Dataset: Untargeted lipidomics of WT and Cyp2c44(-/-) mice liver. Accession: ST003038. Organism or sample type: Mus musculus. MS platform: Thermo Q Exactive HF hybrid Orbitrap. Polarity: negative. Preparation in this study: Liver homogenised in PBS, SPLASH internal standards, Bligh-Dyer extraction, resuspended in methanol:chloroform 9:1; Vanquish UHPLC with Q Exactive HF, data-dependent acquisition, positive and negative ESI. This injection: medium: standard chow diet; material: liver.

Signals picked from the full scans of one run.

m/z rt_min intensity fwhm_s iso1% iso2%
415.199 5.89 2.9e5 6 - -
375.204 5.89 2.9e5 6 - -
347.136 5.89 2.9e5 6 - -
491.375 5.89 2.9e5 7 - -
359.136 5.89 2.8e5 6 - -
213.018 5.89 2.8e5 6 - -
613.432 5.89 2.8e5 6 - -
524.404 5.89 2.8e5 10 - -
313.167 5.89 2.7e5 7 - -
333.121 5.89 2.7e5 6 - -
569.406 5.89 2.7e5 7 - -
447.225 5.89 2.6e5 6 - -
367.286 5.89 2.6e5 7 - -
614.347 5.89 2.5e5 6 - -
391.199 5.89 2.5e5 6 - -
447.189 5.89 2.5e5 6 - -
412.352 5.89 2.5e5 6 - -
627.447 5.89 2.5e5 6 - -
489.235 5.89 2.5e5 7 - -
271.083 5.89 2.5e5 6 - -
651.484 5.89 2.5e5 11 - -
445.246 5.89 2.5e5 7 - -
405.178 5.89 2.4e5 6 - -
341.271 5.89 2.3e5 6 - -
419.230 5.89 2.3e5 8 - -
371.281 5.89 2.3e5 10 - -
507.370 5.89 2.3e5 7 - -
363.168 5.89 2.3e5 6 - -
385.188 5.89 2.2e5 7 - -
405.214 5.89 2.2e5 9 - -
245.067 5.89 2.2e5 8 - -
651.448 5.89 2.1e5 7 - -
599.416 5.89 2.1e5 6 - -
611.417 5.89 2.1e5 9 - -
505.266 5.89 2.0e5 4 - -
401.219 5.89 2.0e5 6 - -
461.205 5.89 2.0e5 7 - -
287.151 5.89 2.0e5 11 - -
584.425 5.89 1.9e5 8 - -
503.251 5.89 1.9e5 10 - -
429.287 5.89 1.9e5 14 - -
463.220 5.89 1.9e5 8 - -
283.156 5.89 1.9e5 10 - -
243.160 5.89 1.9e5 14 - -
655.443 5.89 1.9e5 10 - -
257.067 5.89 1.9e5 13 - -
397.297 5.89 1.8e5 6 - -
325.131 5.89 1.8e5 13 - -
345.120 5.89 1.8e5 9 - -
457.319 5.89 1.8e5 8 - -
620.358 5.89 1.8e5 8 - -
371.209 5.89 1.8e5 10 - -
626.472 5.89 1.7e5 13 - -
443.193 5.89 1.7e5 5 - -
259.155 5.89 1.7e5 24 - -
457.209 5.89 1.6e5 6 - -
519.282 5.89 1.6e5 6 - -
671.473 5.89 1.6e5 8 - -
657.493 5.89 1.6e5 10 - -
355.177 5.89 1.6e5 8 - -
357.229 5.89 1.6e5 13 - -
543.390 5.89 1.5e5 14 - -
201.114 5.89 1.5e5 17 - -
727.500 5.89 1.5e5 8 - -
271.192 5.89 1.5e5 15 - -
231.124 5.89 1.5e5 26 - -
483.334 5.89 1.4e5 11 - -
305.125 5.89 1.3e5 35 - -
245.103 5.91 1.3e6 7 12 -
397.260 5.91 1.1e6 4 - -
580.362 5.91 1.0e6 5 33 -
415.271 5.91 9.8e5 4 - -
567.427 5.91 9.4e5 7 - -
444.313 5.91 9.4e5 5 - -
509.386 5.91 8.8e5 6 - -
283.192 5.91 8.5e5 7 - -
537.321 5.91 8.0e5 4 - -
462.300 5.91 7.5e5 5 - -
465.359 5.91 7.3e5 6 - -
539.397 5.91 6.7e5 6 - -
403.198 5.91 6.4e5 6 - -
331.141 5.91 6.1e5 6 - -
465.396 5.91 6.0e5 4 - -
215.093 5.91 6.0e5 31 - -
441.360 5.91 5.3e5 7 28 -
301.130 5.91 5.2e5 7 - -
623.453 5.91 4.5e5 7 41 -
604.363 5.91 3.8e5 5 - -
495.371 5.91 3.8e5 7 - -
485.386 5.91 3.7e5 6 - -
435.349 5.91 3.6e5 5 - -
585.438 5.91 3.5e5 7 - -
385.261 5.91 3.5e5 7 - -
343.177 5.91 3.3e5 6 - -
792.469 5.91 3.3e5 7 - -
403.162 5.91 3.3e5 6 - -
459.224 5.91 3.2e5 6 - -
283.119 5.91 3.2e5 11 - -
445.209 5.91 3.2e5 6 - -
261.098 5.91 3.1e5 7 - -
412.112 5.91 2.9e5 7 - -
275.151 5.91 2.9e5 6 - -
557.407 5.91 2.9e5 6 - -
475.220 5.91 2.9e5 7 - -
229.072 5.91 2.8e5 7 - -
521.386 5.91 2.8e5 8 - -
551.397 5.91 2.7e5 7 - -
301.094 5.91 2.6e5 6 - -
511.367 5.91 2.6e5 6 - -
391.163 5.91 2.5e5 6 - -
471.370 5.91 2.5e5 6 - -
385.297 5.91 2.5e5 6 - -
269.176 5.91 2.4e5 10 - -
248.961 5.91 2.4e5 11 - -
365.137 5.91 2.4e5 9 - -
413.182 5.91 2.2e5 9 - -
715.369 5.91 2.2e5 5 - -
255.124 5.91 2.2e5 11 - -
679.480 5.91 2.2e5 8 - -
709.490 5.91 2.1e5 8 - -
513.382 5.91 2.1e5 6 - -
499.402 5.91 2.1e5 8 - -
621.439 5.91 2.0e5 10 - -
409.164 5.91 2.0e5 8 - -
301.167 5.91 2.0e5 11 - -
247.119 5.91 1.8e5 11 - -
529.412 5.91 1.8e5 17 - -
361.188 5.91 1.7e5 8 - -
371.136 5.91 1.7e5 5 - -
297.172 5.91 1.7e5 10 - -
739.537 5.91 1.7e5 11 - -
271.156 5.91 1.7e5 11 - -
291.146 5.91 1.7e5 9 - -
359.208 5.91 1.6e5 10 - -
351.122 5.91 1.6e5 9 - -
325.276 5.91 1.6e5 7 - -
323.091 5.91 1.6e5 5 - -
753.516 5.91 1.6e5 10 - -
343.213 5.91 1.5e5 16 - -
339.146 5.91 1.5e5 7 - -
309.208 5.91 1.4e5 15 - -
439.344 5.93 1.1e6 5 29 -
367.323 5.93 3.8e5 8 - -
628.363 5.93 3.5e5 8 - -
401.291 5.93 2.9e5 8 - -
757.415 5.93 2.7e5 8 - -
297.208 5.93 1.3e5 9 - -
716.415 5.95 2.5e5 6 - -
333.221 5.97 1.1e6 7 - -
595.495 5.97 8.2e5 5 - -
621.335 5.97 5.2e5 5 - -
335.218 5.97 3.6e5 5 - -
770.463 5.97 3.2e5 5 - -
387.276 5.99 6.6e5 5 - -
343.250 5.99 5.1e5 6 - -
416.285 5.99 4.0e5 5 - -
503.352 5.99 3.5e5 11 33 -
530.371 5.99 2.5e5 13 - -
922.534 5.99 1.4e5 7 - -
664.401 6.01 1.3e6 5 40 -
275.086 6.01 7.4e5 5 - -
464.315 6.01 5.3e5 6 - -
259.091 6.01 5.1e5 5 - -
463.291 6.01 4.9e5 9 - -
511.305 6.03 1.1e6 8 - -
704.415 6.03 6.2e5 7 - -
603.355 6.03 3.1e5 5 - -
694.431 6.05 4.9e5 9 49 -
479.375 6.08 9.1e5 6 34 -
397.333 6.08 8.4e5 13 - -
415.271 6.08 7.8e5 4 - -
455.338 6.08 2.9e5 10 - -
425.328 6.10 1.3e6 6 31 -
754.392 6.10 1.3e6 4 48 -
551.433 6.10 1.3e6 10 34 -
509.385 6.10 1.2e6 9 27 -
299.260 6.10 1.2e6 9 21 -
413.291 6.10 9.7e5 4 - -
514.166 6.10 9.5e5 5 - -
730.430 6.10 9.4e5 5 38 -
483.370 6.10 8.5e5 10 - -
858.478 6.10 7.2e5 13 - -
473.283 6.10 7.1e5 9 - -
493.391 6.10 7.0e5 10 - -
497.422 6.10 6.6e5 11 - -
549.417 6.10 6.5e5 7 39 -
597.438 6.10 6.4e5 11 37 -
311.170 6.10 6.3e5 5 - -
488.075 6.10 6.2e5 5 - -
375.167 6.10 5.9e5 10 - -
593.442 6.10 5.5e5 9 - -
583.422 6.10 5.2e5 10 - -
293.180 6.10 5.1e5 7 - -
579.427 6.10 4.9e5 9 - -
559.343 6.10 4.9e5 4 - -
739.368 6.10 4.8e5 4 - -
627.484 6.10 4.8e5 10 43 -
609.438 6.10 4.7e5 10 - -
325.185 6.10 4.6e5 4 - -
419.193 6.10 4.5e5 11 - -
